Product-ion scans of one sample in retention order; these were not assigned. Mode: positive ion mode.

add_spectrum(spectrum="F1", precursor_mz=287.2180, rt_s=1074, mass_to_charge=np.array([135.1062,147.1026,155.1061,177.0661,177.8974,179.1479,184.9806,189.1128,199.1042,203.1390,217.2042,224.9276,227.2496,241.2313,245.2275,255.3024,269.1519,270.0310]), height=np.array([4.5,5.4,3.2,100.0,2.6,3.2,3.3,2.2,3.4,3.0,2.7,2.8,10.3,5.9,6.7,13.1,41.0,5.9]))

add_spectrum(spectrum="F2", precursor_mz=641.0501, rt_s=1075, mass_to_charge=np.array([340.8228,457.3390,531.2723,539.8487,552.2996,555.5170,578.0276,581.2916,582.8934,584.3348,585.3132,595.5630,597.1999,599.3893,605.2180,610.1273,622.8091,623.4669]), height=np.array([20.0,70.2,24.6,30.1,32.2,38.3,38.1,43.2,57.0,100.0,60.2,20.8,44.6,24.3,43.0,21.4,91.7,63.2]))

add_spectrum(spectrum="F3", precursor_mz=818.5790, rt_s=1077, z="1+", mass_to_charge=np.array([287.3503,534.0657,579.1072,605.8027,625.2479,633.6417,651.6840,659.7816,686.5380,720.6030,731.5780,747.2114,759.3684,780.0515,783.5609,800.5162,801.5492,802.6058]), height=np.array([11.0,10.4,10.6,10.5,9.5,100.0,9.5,9.9,9.2,9.2,15.3,9.1,8.9,9.3,7.8,27.1,82.6,10.5]))

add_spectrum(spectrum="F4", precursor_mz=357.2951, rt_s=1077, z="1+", mass_to_charge=np.array([91.0530,105.0321,115.0373,117.0683,133.0629,219.1139,227.9218,237.1238,237.9171,265.9384,267.9639,276.8124,279.9535,298.8431,316.8535,317.8556,326.8490,339.2294]), height=np.array([10.2,11.1,15.4,37.2,18.8,4.3,25.2,14.9,6.1,3.6,28.6,3.9,4.0,5.1,100.0,3.5,20.0,2.9]))

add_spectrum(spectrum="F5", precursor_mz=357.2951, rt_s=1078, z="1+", mass_to_charge=np.array([113.1131,115.0535,117.0329,132.9446,219.0539,227.1163,235.1798,237.1267,245.1077,285.1815,297.2117,301.1683,313.2068,315.1658,321.1465,339.2383,340.1989,341.1073]), height=np.array([10.2,30.2,3.8,22.2,4.1,24.3,9.1,46.9,100.0,3.9,7.4,10.1,6.1,5.9,8.7,60.5,21.9,13.3]))

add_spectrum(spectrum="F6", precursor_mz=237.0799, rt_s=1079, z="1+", mass_to_charge=np.array([116.9664,117.0683,133.0630,134.9767,152.9870,195.0332,227.9220,237.0800]), height=np.array([77.6,3.1,9.0,10.1,3.2,100.0,2.1,6.2]))

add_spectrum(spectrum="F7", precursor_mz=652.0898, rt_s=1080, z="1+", mass_to_charge=np.array([97.8787,115.0736,119.8640,133.0840,143.0680,171.0624,177.1084,184.0702,191.1559,236.7675,285.7619,407.0466,419.8287,454.7096,467.1616,508.5547,547.0518,617.4727]), height=np.array([3.7,54.8,4.0,9.7,100.0,22.5,4.7,36.6,4.5,3.9,4.3,4.7,3.8,4.1,4.4,3.9,5.6,4.3]))

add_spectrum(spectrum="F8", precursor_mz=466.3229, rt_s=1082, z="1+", mass_to_charge=np.array([104.1056,124.9980,133.0839,181.0233,184.0704,240.0958,325.2690,466.3218]), height=np.array([24.0,2.0,0.7,7.0,8.4,10.8,2.9,100.0]))

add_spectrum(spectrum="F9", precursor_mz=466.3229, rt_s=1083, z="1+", mass_to_charge=np.array([104.0819,181.0342,184.0704,230.2487,238.0636,240.0482,259.1692,325.2540,379.4465,381.0703,388.3093,403.1946,406.0119,421.3881,434.1303,448.2023,449.3925,457.6982]), height=np.array([34.8,12.0,13.3,5.2,5.0,30.5,4.5,41.5,4.2,12.1,7.3,5.7,6.0,12.6,7.6,40.2,100.0,7.6]))

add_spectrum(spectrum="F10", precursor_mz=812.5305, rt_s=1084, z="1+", mass_to_charge=np.array([207.8877,454.2848,528.3057,548.2845,553.4514,605.6544,617.5096,627.5273,628.4354,645.7083,714.6201,716.4371,725.5232,726.2587,727.3081,727.9723,794.7087,795.6919]), height=np.array([82.7,6.6,2.9,4.0,3.1,99.0,3.4,67.9,3.0,3.5,53.8,2.7,100.0,5.5,5.6,2.7,3.7,11.5]))

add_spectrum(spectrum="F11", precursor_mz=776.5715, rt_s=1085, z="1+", mass_to_charge=np.array([309.1528,311.1784,457.1854,463.2507,540.5255,591.5991,687.7532,691.4489,696.2316,704.3376,713.4773,718.5592,733.5400,739.3221,746.0032,754.6382,758.4630,759.6196]), height=np.array([6.7,4.6,5.4,5.4,5.2,100.0,4.0,21.9,5.5,4.3,5.4,7.4,4.9,5.0,9.7,4.5,17.0,24.9]))

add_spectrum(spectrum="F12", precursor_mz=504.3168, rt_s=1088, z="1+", mass_to_charge=np.array([97.8577,108.0429,165.0307,182.8418,233.0897,234.0927,251.1004,252.1039,297.0602,298.0639,319.1070,332.1268,352.3496,360.2044,375.1657,387.9200,431.2276,487.2892]), height=np.array([4.0,18.0,3.5,3.4,14.5,10.4,47.6,25.4,26.2,18.1,6.4,5.1,4.1,3.7,100.0,3.8,58.9,17.9]))

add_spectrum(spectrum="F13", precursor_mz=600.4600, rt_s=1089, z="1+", mass_to_charge=np.array([97.0998,99.1155,111.1152,113.1308,117.0893,131.0684,133.0839,169.1923,177.1093,221.1348,257.2433,301.2689]), height=np.array([4.4,2.5,3.8,2.5,11.4,3.1,100.0,2.6,26.7,3.2,4.7,2.2]))

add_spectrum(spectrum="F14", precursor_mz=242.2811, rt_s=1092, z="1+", mass_to_charge=np.array([95.1076,109.0589,111.1140,142.1203,143.1606,152.1733,158.1198,182.1250,184.1851,196.2002,197.8853,200.0449,206.2130,207.1712,210.2517,214.1097,224.1606,225.2340]), height=np.array([7.3,5.3,5.3,5.8,5.4,5.2,9.1,9.6,7.0,9.1,24.4,15.7,18.9,11.2,5.1,5.7,100.0,84.2]))

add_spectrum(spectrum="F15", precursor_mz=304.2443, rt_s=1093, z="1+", mass_to_charge=np.array([91.0530,164.9189,193.0097,212.2332,214.0508,215.1248,215.2172,241.1943,258.1479,263.1497,267.0037,281.9506,284.8764]), height=np.array([53.9,31.2,53.5,100.0,13.4,32.3,13.3,17.3,12.5,14.5,12.3,17.0,16.0]))

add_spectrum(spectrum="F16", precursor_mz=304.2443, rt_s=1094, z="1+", mass_to_charge=np.array([111.0252,152.1017,190.9564,201.0353,215.1309,216.1972,218.2065,241.0240,243.1578,243.9549,266.0883,276.1750,286.1635,287.1925,288.0291,291.9880]), height=np.array([10.6,8.3,24.8,6.4,11.0,14.1,8.9,9.6,12.0,14.0,9.7,5.4,100.0,93.4,13.4,20.1]))

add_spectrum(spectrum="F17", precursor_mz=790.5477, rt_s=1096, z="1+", mass_to_charge=np.array([591.4650,605.5696,667.5564,705.2516,772.8040,773.6797]), height=np.array([15.7,100.0,2.0,2.0,7.2,19.7]))

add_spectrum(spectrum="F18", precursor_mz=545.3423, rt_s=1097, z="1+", mass_to_charge=np.array([277.2126,351.1029,363.2074,430.3383,433.4355,459.9539,469.3860,485.2806,487.2076,499.5571,500.6925,501.4226,510.4004,512.8949,524.2101,527.2463,528.1829,534.4653]), height=np.array([11.5,14.8,20.0,22.8,15.8,21.3,12.5,54.8,31.5,27.8,33.0,12.7,24.6,19.0,20.2,100.0,79.3,15.6]))

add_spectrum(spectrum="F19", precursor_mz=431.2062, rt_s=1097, mass_to_charge=np.array([91.0530,95.0244,98.9829,117.0683,140.9843,161.0340,161.0702,161.0942,165.0885,208.9501,210.9469,225.0406,225.0641,281.1259,320.9142,337.1877,375.1692,431.2049]), height=np.array([0.6,3.9,16.5,3.1,1.2,1.5,4.2,0.6,0.6,6.3,3.0,15.7,6.1,1.3,0.8,3.0,0.8,100.0]))

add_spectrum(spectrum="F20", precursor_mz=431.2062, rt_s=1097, mass_to_charge=np.array([117.0357,161.0807,207.1119,208.9120,211.0014,225.0073,281.1672,311.1956,318.9414,320.1027,320.9125,327.1466,335.0991,337.2087,375.1265,385.3418,404.0327,413.3329]), height=np.array([2.5,7.8,2.4,10.2,5.0,79.3,5.3,6.7,44.8,2.8,100.0,2.3,2.9,15.5,25.9,7.0,2.3,8.8]))

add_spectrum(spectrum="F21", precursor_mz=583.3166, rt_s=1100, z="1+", mass_to_charge=np.array([117.0889,133.0838,155.0081,157.0831,177.1090,184.0701,213.0279,219.1709,285.1402,341.2985,394.0845,400.1444,471.1129,493.6720,525.0585,526.1744,527.1772,579.9600]), height=np.array([6.9,74.3,28.3,8.8,7.7,9.2,28.0,8.8,5.8,13.6,14.7,5.8,14.3,7.1,52.4,22.5,100.0,6.5]))

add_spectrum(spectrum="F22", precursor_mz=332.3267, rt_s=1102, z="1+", mass_to_charge=np.array([119.0839,212.2341,214.2496,332.3264]), height=np.array([80.0,20.4,3.3,100.0]))

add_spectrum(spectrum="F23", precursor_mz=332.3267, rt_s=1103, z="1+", mass_to_charge=np.array([119.0641,175.0840,212.2641,240.2789,287.1492,290.1988,303.2989,314.2101,315.2102]), height=np.array([76.0,2.1,100.0,2.2,2.0,15.9,2.3,5.8,13.6]))

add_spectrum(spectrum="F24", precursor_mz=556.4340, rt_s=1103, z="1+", mass_to_charge=np.array([97.1000,99.1156,111.1153,113.1310,117.0894,131.0685,133.0841,169.1926,177.1095,221.1348,257.2437,301.2689,371.2224,415.2782,539.4060]), height=np.array([4.2,2.5,4.4,2.1,9.2,2.6,100.0,3.1,28.0,4.0,5.6,2.1,3.1,23.6,2.1]))

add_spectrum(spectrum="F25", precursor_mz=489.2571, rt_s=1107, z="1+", mass_to_charge=np.array([241.2797,273.7072,333.2713,376.1721,377.2124,401.0710,429.3211,430.2549,431.2914,432.2520,433.2790,445.1792,446.1519,462.3207,470.5685,471.3068,472.3369,480.8224]), height=np.array([5.6,7.7,6.0,8.7,13.0,16.6,51.6,12.4,44.0,24.3,100.0,16.3,9.3,9.6,16.1,63.1,22.8,34.1]))

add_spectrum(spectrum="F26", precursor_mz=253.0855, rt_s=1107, mass_to_charge=np.array([95.0842,97.1000,108.9250,109.0999,116.9665,123.1152,126.9350,132.9609,137.1303,150.9532,168.9816,192.9998,195.0331,196.1667,207.2070,229.9200,235.2008,239.9153]), height=np.array([26.8,11.6,66.7,21.1,55.1,20.3,12.6,21.1,15.2,19.8,76.8,13.9,28.4,10.4,11.1,100.0,19.5,28.0]))

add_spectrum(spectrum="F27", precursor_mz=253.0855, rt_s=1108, mass_to_charge=np.array([109.1304,123.1450,137.1267,141.1797,146.9793,151.1484,165.1436,169.0544,175.0329,177.0623,193.0818,195.0681,197.1727,207.1618,209.1349,210.9804,217.2284,235.1807]), height=np.array([4.6,5.6,3.1,3.4,3.1,4.2,5.4,3.6,6.6,3.3,31.7,54.4,5.8,14.2,3.1,58.2,18.5,100.0]))

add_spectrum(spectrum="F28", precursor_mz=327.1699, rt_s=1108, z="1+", mass_to_charge=np.array([91.0530,98.9829,105.0321,105.0684,107.0476,129.0680,131.0837,205.0981,207.1136,222.1004,223.0715,223.1080,231.1131,233.0325,249.1238,266.9823,309.1594,327.1682]), height=np.array([24.0,22.5,100.0,58.6,13.3,5.8,6.6,7.4,10.8,10.4,6.8,7.5,8.0,6.6,8.4,8.2,8.2,36.8]))

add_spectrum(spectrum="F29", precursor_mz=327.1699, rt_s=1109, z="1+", mass_to_charge=np.array([105.0030,107.0383,142.9755,175.1475,183.0832,184.1273,193.2090,205.1647,207.1335,221.0626,223.0633,231.1212,249.1162,250.9448,253.1962,267.0285,309.1049,310.1164]), height=np.array([70.2,6.0,17.2,7.4,9.6,8.8,6.4,32.3,21.8,51.5,48.8,13.1,52.9,100.0,4.8,14.7,74.3,12.0]))

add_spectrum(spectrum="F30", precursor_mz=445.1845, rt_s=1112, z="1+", mass_to_charge=np.array([159.0454,215.0986,223.1308,241.1733,243.2157,271.2143,279.0903,325.3346,333.0609,335.1847,353.1744,389.1513]), height=np.array([4.2,15.0,2.1,26.1,3.3,36.9,12.0,2.2,19.4,73.7,9.3,100.0]))

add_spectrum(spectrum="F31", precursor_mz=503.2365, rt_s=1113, mass_to_charge=np.array([281.1867,297.1809,359.3840,362.3547,383.3286,415.0764,429.5128,443.4417,445.3069,457.2384,458.4418,459.4667,467.4700,471.3155,485.2676,486.4101,494.3458,494.9764]), height=np.array([4.2,5.8,6.1,44.2,4.6,4.5,4.7,6.9,15.0,4.8,5.9,6.0,6.4,8.9,55.2,100.0,6.2,7.7]))

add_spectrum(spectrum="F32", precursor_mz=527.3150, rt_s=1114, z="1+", mass_to_charge=np.array([191.0776,398.1920,454.1016,484.2686,509.5181,510.3463,518.7481]), height=np.array([49.5,47.2,50.4,8.1,14.2,100.0,2.8]))

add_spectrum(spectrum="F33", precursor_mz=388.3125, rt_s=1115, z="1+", mass_to_charge=np.array([255.2418,269.2297,270.0666,279.1227,299.2532,328.1388,332.1848,333.1385,343.9819,352.8944,370.2646,371.2759]), height=np.array([4.9,100.0,2.5,3.7,2.8,2.7,3.6,10.1,2.3,3.8,6.3,52.4]))

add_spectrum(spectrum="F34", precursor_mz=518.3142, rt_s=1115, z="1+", mass_to_charge=np.array([104.1053,146.9794,313.2686,335.2508,459.2407,518.3138]), height=np.array([4.0,100.0,58.1,3.4,82.5,15.7]))

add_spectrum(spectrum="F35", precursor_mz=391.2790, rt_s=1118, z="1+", mass_to_charge=np.array([71.0945,113.0355,148.9558,167.0177,261.0729,279.0356,355.1538,373.2740,374.2962]), height=np.array([5.5,26.6,73.7,11.4,25.2,100.0,2.4,8.7,2.9]))

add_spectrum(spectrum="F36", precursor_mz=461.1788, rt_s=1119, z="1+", mass_to_charge=np.array([271.1664,335.1597,405.0572,433.1272]), height=np.array([4.1,12.9,15.5,100.0]))

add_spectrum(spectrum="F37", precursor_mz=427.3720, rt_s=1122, mass_to_charge=np.array([95.0844,101.0584,105.0320,105.0683,109.0994,111.0425,117.0689,123.1154,125.0584,129.0528,147.0622,185.0773,269.2068,301.1396,314.9901,315.1152,318.8481,371.0533]), height=np.array([11.0,54.6,4.5,2.1,7.6,100.0,2.2,3.8,2.1,44.9,5.2,2.1,2.8,2.9,2.7,2.1,2.7,5.0]))

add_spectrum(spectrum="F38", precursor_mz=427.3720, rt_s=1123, mass_to_charge=np.array([111.0046,129.0185,141.0864,185.1510,269.1774,287.1857,299.2517,315.1773,327.0947,349.3275,367.1529,371.0916,409.3410,410.3760,418.1923]), height=np.array([3.6,12.1,2.6,4.2,100.0,23.5,2.3,2.1,2.3,2.1,2.5,6.1,11.1,6.0,2.1]))

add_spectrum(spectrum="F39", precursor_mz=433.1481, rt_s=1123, mass_to_charge=np.array([98.9828,147.1146,208.9500,210.9467,212.9436,244.9937,279.1100,320.9144,321.0242,322.9110,377.0857,433.1475]), height=np.array([88.6,3.7,24.2,31.6,3.7,8.2,2.1,6.4,4.1,5.0,8.0,100.0]))

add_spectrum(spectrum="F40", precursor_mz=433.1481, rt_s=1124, mass_to_charge=np.array([208.9767,210.9268,223.0365,279.1651,318.9604,320.8932,322.9023,377.0735,415.2625,416.1872]), height=np.array([7.3,11.6,2.4,3.0,15.0,100.0,72.8,16.7,7.2,3.2]))

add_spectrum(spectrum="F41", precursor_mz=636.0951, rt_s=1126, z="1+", mass_to_charge=np.array([99.0426,99.0791,109.0633,127.0735,155.0680,173.0780,517.0350,573.0627,601.0522,619.0654]), height=np.array([17.8,12.7,31.2,93.4,16.2,7.4,10.7,100.0,2.1,3.6]))

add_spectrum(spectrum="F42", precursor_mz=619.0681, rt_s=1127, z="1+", mass_to_charge=np.array([99.0427,99.0791,109.0633,127.0735,155.0678,173.0784,517.0369,573.0627]), height=np.array([23.2,13.7,50.9,100.0,10.0,4.3,20.3,66.4]))

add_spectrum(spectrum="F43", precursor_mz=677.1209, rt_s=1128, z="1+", mass_to_charge=np.array([95.8881,99.0360,106.8698,184.0703,215.9561,246.9108,270.2474,312.8472,377.0462,388.2184,455.7614,459.2581,465.3600,515.3098,565.1495,662.8909]), height=np.array([4.0,4.9,4.8,82.6,4.1,4.2,4.6,4.5,4.4,5.4,4.8,4.5,4.1,100.0,10.0,6.5]))

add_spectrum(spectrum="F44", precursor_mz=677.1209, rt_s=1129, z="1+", mass_to_charge=np.array([184.1621,451.2224,515.3719,589.2613,614.0486,616.5167,617.3479,619.2803,620.2720,621.2290,632.5367,633.2065,641.4352,650.1212,659.1430,660.5599,665.6425,668.0076]), height=np.array([20.7,13.7,41.0,16.6,20.8,12.6,35.8,23.6,34.4,42.1,15.3,23.1,12.4,12.6,100.0,15.6,12.8,25.2]))

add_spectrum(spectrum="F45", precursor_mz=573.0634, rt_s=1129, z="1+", mass_to_charge=np.array([109.0634,124.9365,127.0734,133.0840,157.9352,159.9703,167.9771,184.0706,185.9866,232.0825,243.1562,255.2280,429.2275,511.2121,512.2092,517.0372,529.2218,573.0599]), height=np.array([100.0,6.0,29.4,5.5,2.5,2.7,16.2,46.7,6.1,2.8,5.3,7.5,5.2,17.2,6.0,32.6,5.5,11.3]))

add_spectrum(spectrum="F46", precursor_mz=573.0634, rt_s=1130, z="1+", mass_to_charge=np.array([184.0280,383.3092,455.4612,485.1510,488.3841,489.0442,511.3026,512.4614,513.3383,514.4517,515.3705,517.1443,527.3030,543.1890,554.5081,555.5073,556.5309,564.2303]), height=np.array([18.1,15.3,10.7,18.5,20.7,9.6,51.0,11.6,24.1,17.3,24.1,33.0,10.0,13.5,36.4,100.0,26.7,9.5]))

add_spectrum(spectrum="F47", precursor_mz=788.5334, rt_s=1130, mass_to_charge=np.array([97.0578,117.8719,145.1914,155.8152,181.9403,184.0701,185.0737,199.1295,427.3265,479.7222,482.1422,510.5266,603.5245,621.3684,739.7548]), height=np.array([2.9,2.6,3.1,3.4,3.2,100.0,4.1,11.7,3.2,3.5,3.1,3.4,20.6,3.1,3.3]))

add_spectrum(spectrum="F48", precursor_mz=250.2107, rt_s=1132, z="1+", mass_to_charge=np.array([91.9139,164.9170,181.0057,223.9728,224.9731,232.0718,241.9834,245.9096,250.2101]), height=np.array([0.8,1.7,0.8,3.5,1.1,2.0,17.4,0.9,100.0]))

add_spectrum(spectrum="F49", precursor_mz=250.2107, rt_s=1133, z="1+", mass_to_charge=np.array([108.0093,134.1446,142.1628,162.0939,167.1354,176.0090,180.1965,184.1266,192.0888,193.0033,193.7830,204.0170,206.1355,208.0986,218.0424,222.1204,232.1601,233.1126]), height=np.array([5.9,3.2,4.8,6.9,4.5,7.9,14.4,17.9,18.8,9.9,5.0,10.0,2.8,12.3,7.1,18.4,100.0,10.1]))

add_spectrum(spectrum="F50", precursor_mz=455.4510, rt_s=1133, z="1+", mass_to_charge=np.array([121.0650,128.9511,133.0832,228.2294,266.7285,313.2688,314.2728,335.1370,350.3013,356.9698,371.1626]), height=np.array([4.4,7.9,9.2,29.1,5.0,17.6,100.0,15.3,12.0,5.7,8.6]))

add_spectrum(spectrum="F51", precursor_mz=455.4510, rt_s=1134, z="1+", mass_to_charge=np.array([213.0675,228.1678,231.1535,314.2299,315.3502,335.2029,351.1178,367.2120,393.2507,395.2001,397.0673,409.3749,413.1896,419.1494,423.3097,437.3672,438.3588]), height=np.array([2.3,100.0,2.4,67.2,2.9,4.6,6.2,2.3,3.2,7.7,2.7,4.0,3.6,2.6,3.2,42.0,8.0]))

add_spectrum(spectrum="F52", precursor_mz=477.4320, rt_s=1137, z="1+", mass_to_charge=np.array([95.0838,104.1056,120.9643,124.9982,128.9521,133.0838,136.9974,155.0081,163.0129,164.0062,181.0230,184.0699,240.0955,313.2686,314.2722,337.0185,393.0781,419.2484]), height=np.array([17.2,100.0,63.2,46.3,13.2,20.2,26.1,23.9,31.4,32.8,29.9,64.8,36.2,14.2,99.8,30.7,41.9,32.7]))

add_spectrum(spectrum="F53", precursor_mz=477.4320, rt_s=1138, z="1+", mass_to_charge=np.array([164.0146,239.9887,247.0687,250.2234,390.1087,392.0233,417.1408,419.2570,421.2366,431.4317,433.0932,434.2419,435.2668,449.3000,450.1756,459.4576,460.2817,468.1208]), height=np.array([11.0,13.8,8.6,43.3,9.2,24.6,22.9,16.2,38.2,10.2,22.3,92.9,11.7,8.0,7.6,64.7,100.0,11.0]))

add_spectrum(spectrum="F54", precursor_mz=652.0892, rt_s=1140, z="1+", mass_to_charge=np.array([115.0737,125.0579,143.0681,171.0626,547.0467]), height=np.array([48.7,3.4,100.0,25.7,8.3]))

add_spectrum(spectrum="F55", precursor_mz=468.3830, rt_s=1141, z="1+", mass_to_charge=np.array([97.0999,99.1154,104.1057,111.1153,113.1310,117.0894,133.0841,151.0942,177.1096,184.0706,195.1199,221.1347,239.1457,257.2438,283.1711,451.3563]), height=np.array([3.8,2.3,31.2,3.6,2.6,6.2,100.0,2.3,28.1,7.0,6.0,2.6,4.7,6.8,19.7,7.5]))

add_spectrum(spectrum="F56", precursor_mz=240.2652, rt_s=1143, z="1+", mass_to_charge=np.array([101.9941,105.0094,125.1108,126.9442,128.1682,149.1112,170.1340,180.0611,181.0568,194.1883,195.1970,196.9698,199.0295,204.1745,205.2352,212.2223,222.1213,223.1779]), height=np.array([11.6,5.9,14.6,13.3,10.4,6.1,5.9,14.7,26.7,19.5,31.8,24.8,10.3,27.7,17.6,11.5,100.0,34.0]))

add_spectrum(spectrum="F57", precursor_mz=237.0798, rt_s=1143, mass_to_charge=np.array([116.9664,134.9766,152.9869,195.0331,237.0805]), height=np.array([54.4,8.4,2.0,100.0,11.8]))

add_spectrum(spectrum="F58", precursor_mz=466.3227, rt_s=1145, mass_to_charge=np.array([104.1056,124.9979,181.0233,184.0704,240.0959,466.3218]), height=np.array([44.0,4.8,13.2,19.0,18.4,100.0]))

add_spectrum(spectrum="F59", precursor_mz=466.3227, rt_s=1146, mass_to_charge=np.array([104.1274,125.0053,181.0210,184.0592,239.2318,240.1544,381.0691,382.2741,388.3254,406.2818,407.3651,421.4381,430.3472,434.4026,448.3447,449.4816,457.2486,458.1205]), height=np.array([37.5,6.8,22.8,11.3,7.2,44.7,7.7,7.2,7.9,23.3,7.5,18.5,6.8,7.7,57.0,100.0,13.0,10.9]))

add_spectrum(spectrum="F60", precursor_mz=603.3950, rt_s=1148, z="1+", mass_to_charge=np.array([95.0841,97.0999,104.1052,109.0995,121.0994,123.1145,128.0688,129.0724,135.1147,138.0529,139.0564,156.0631,157.0665,158.0685,247.2350,265.2494,459.2425,518.3142]), height=np.array([32.9,13.2,12.1,22.2,17.9,10.2,23.5,15.2,17.7,18.8,13.5,100.0,71.1,5.7,6.5,12.2,25.0,17.1]))

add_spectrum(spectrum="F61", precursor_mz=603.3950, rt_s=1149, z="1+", mass_to_charge=np.array([161.0084,263.2628,267.2415,325.2903,356.1072,516.3173,518.3449,540.3735,542.0085,543.2680,544.0942,545.4548,547.0982,547.7334,565.1610,585.4299,586.2624,594.6121]), height=np.array([3.7,6.9,4.2,3.8,3.9,4.2,55.7,4.3,4.8,7.3,3.8,100.0,4.4,4.6,7.2,17.3,5.0,5.0]))

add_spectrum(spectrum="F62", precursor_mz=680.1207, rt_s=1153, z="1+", mass_to_charge=np.array([184.0443,291.0228,495.3958,518.4368,568.1714,605.3534,617.2975,619.2424,620.2430,621.5305,622.5519,623.2604,624.1758,635.6718,636.5226,661.6920,662.4009,663.5186]), height=np.array([14.4,6.2,7.0,18.3,12.9,11.7,7.2,10.1,7.3,16.1,12.4,14.7,71.0,18.0,8.1,36.5,100.0,38.2]))

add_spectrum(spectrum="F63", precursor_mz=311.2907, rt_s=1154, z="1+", mass_to_charge=np.array([95.0712,109.0617,123.0186,127.1467,135.0546,137.1369,151.1918,161.0158,163.0856,165.0698,179.2335,191.1672,205.1406,207.1553,233.1397,251.1850,275.2836,293.2573]), height=np.array([16.3,28.7,27.7,21.5,15.9,30.6,84.0,17.2,13.8,36.7,14.2,22.4,15.9,9.0,28.7,9.9,100.0,64.2]))

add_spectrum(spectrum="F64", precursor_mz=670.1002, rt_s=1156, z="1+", mass_to_charge=np.array([327.7771,478.3781,489.3044,551.2466,555.3469,571.7036,585.1775,588.3705,592.3032,594.0758,597.4557,609.2082,611.3866,634.3461,635.2838,651.4049,652.2006,653.4053]), height=np.array([40.3,27.3,27.4,38.4,30.4,52.5,95.8,26.0,39.4,57.3,45.2,29.2,100.0,26.0,31.4,48.9,67.1,52.0]))

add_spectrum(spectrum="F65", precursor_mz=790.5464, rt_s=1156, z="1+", mass_to_charge=np.array([112.9182,117.0892,133.0841,152.8489,153.0593,177.1088,184.0712,271.7813,328.8589,391.7013,403.9663,420.9013,424.3250,432.0777,564.7020,594.4164,605.5394]), height=np.array([5.8,14.3,100.0,6.8,6.0,25.8,26.4,6.6,6.6,5.7,9.3,7.7,6.3,5.5,7.3,6.2,12.1]))

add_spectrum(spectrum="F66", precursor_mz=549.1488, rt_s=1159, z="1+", mass_to_charge=np.array([116.9819,184.0143,208.0640,355.3652,433.2530,464.2239,488.2704,489.3440,490.1833,491.3873,493.1417,505.2097,507.8978,530.3929,531.5557,532.2775,540.2460,540.8650]), height=np.array([20.3,6.9,15.2,8.3,15.0,10.2,10.0,21.5,6.5,12.7,16.8,14.5,10.3,15.9,62.4,100.0,25.0,11.0]))

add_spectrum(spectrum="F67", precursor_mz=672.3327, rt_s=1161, mass_to_charge=np.array([294.2435,299.1777,416.2351,492.4680,531.2215,539.3781,551.6622,560.4319,561.3729,574.5656,577.0160,587.1642,598.4922,612.2595,613.6214,617.3110,654.4446,655.3373]), height=np.array([2.7,2.4,3.4,3.5,3.2,2.8,4.4,3.2,2.5,2.2,3.9,3.1,12.1,3.2,8.5,32.5,10.3,100.0]))

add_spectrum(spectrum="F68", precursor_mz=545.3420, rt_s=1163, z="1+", mass_to_charge=np.array([283.2187,485.3253,486.2870,487.3239,509.2612,527.2688,528.1039]), height=np.array([5.4,20.2,100.0,10.5,2.1,5.0,4.5]))

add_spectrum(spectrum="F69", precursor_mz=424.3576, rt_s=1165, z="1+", mass_to_charge=np.array([97.1001,101.0580,111.1152,113.0947,133.0840,151.0940,177.1093,195.1183,199.1297,227.1971,230.2444,239.1454,252.2646,257.2431,270.2746,350.2390,406.2657,407.3295]), height=np.array([5.9,3.3,4.1,9.4,100.0,6.6,21.0,7.9,11.7,4.4,7.6,32.0,40.9,4.5,17.6,4.2,8.8,11.4]))

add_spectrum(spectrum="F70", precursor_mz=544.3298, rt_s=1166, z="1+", mass_to_charge=np.array([104.1055,146.9795,187.0937,283.2587,339.2841,361.2654,485.2563,544.3277]), height=np.array([4.3,100.0,4.6,6.1,54.9,5.5,84.0,14.2]))

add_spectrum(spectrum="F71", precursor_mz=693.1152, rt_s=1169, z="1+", mass_to_charge=np.array([184.0671,466.3509,544.4375,567.3482,585.0675,587.8582,616.5869,633.3771,634.4244,635.4808,646.7543,649.1853,657.3007,661.0264,666.0450,674.7561,675.5822,676.4536]), height=np.array([93.0,14.1,13.5,10.7,11.3,16.0,10.9,30.5,20.0,13.0,16.9,21.8,11.7,24.2,12.4,44.3,100.0,12.6]))

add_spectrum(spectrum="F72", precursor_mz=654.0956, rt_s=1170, mass_to_charge=np.array([171.0736,173.1236,266.1096,472.4877,515.6558,516.5064,527.2178,547.2983,594.2676,596.6432,597.2736,618.4042,631.5267,636.2759,637.1942,638.1998,645.2809,645.9547]), height=np.array([4.8,5.5,2.7,3.3,2.8,3.6,5.0,2.8,3.3,4.0,5.5,5.8,3.9,43.0,100.0,2.9,7.2,5.0]))

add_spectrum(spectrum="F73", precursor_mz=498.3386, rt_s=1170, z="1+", mass_to_charge=np.array([104.1056,105.1088,106.1093,184.0705,185.0741,186.0748,315.2753,337.0207,365.0155,480.3276,498.3365]), height=np.array([51.3,17.2,3.1,100.0,38.4,30.1,3.3,3.0,7.0,10.7,20.1]))

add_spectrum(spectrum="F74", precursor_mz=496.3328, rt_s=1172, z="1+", mass_to_charge=np.array([104.1056,184.0704,258.1062,313.2691,478.3221,496.3322]), height=np.array([55.4,100.0,2.4,3.3,10.6,21.7]))

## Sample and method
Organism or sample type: Homo sapiens
Acquired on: LTQ Orbitrap Velos
Study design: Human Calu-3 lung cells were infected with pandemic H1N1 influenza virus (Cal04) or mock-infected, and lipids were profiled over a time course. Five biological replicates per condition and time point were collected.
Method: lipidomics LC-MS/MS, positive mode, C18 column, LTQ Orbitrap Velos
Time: 48 h
Material: cultured lung cells, lipid extract
Treatment: pandemic H1N1 influenza virus (Cal04)
Extract: MPLEx chloroform/methanol, organic phase (lipids)
Strain: Calu-3
Data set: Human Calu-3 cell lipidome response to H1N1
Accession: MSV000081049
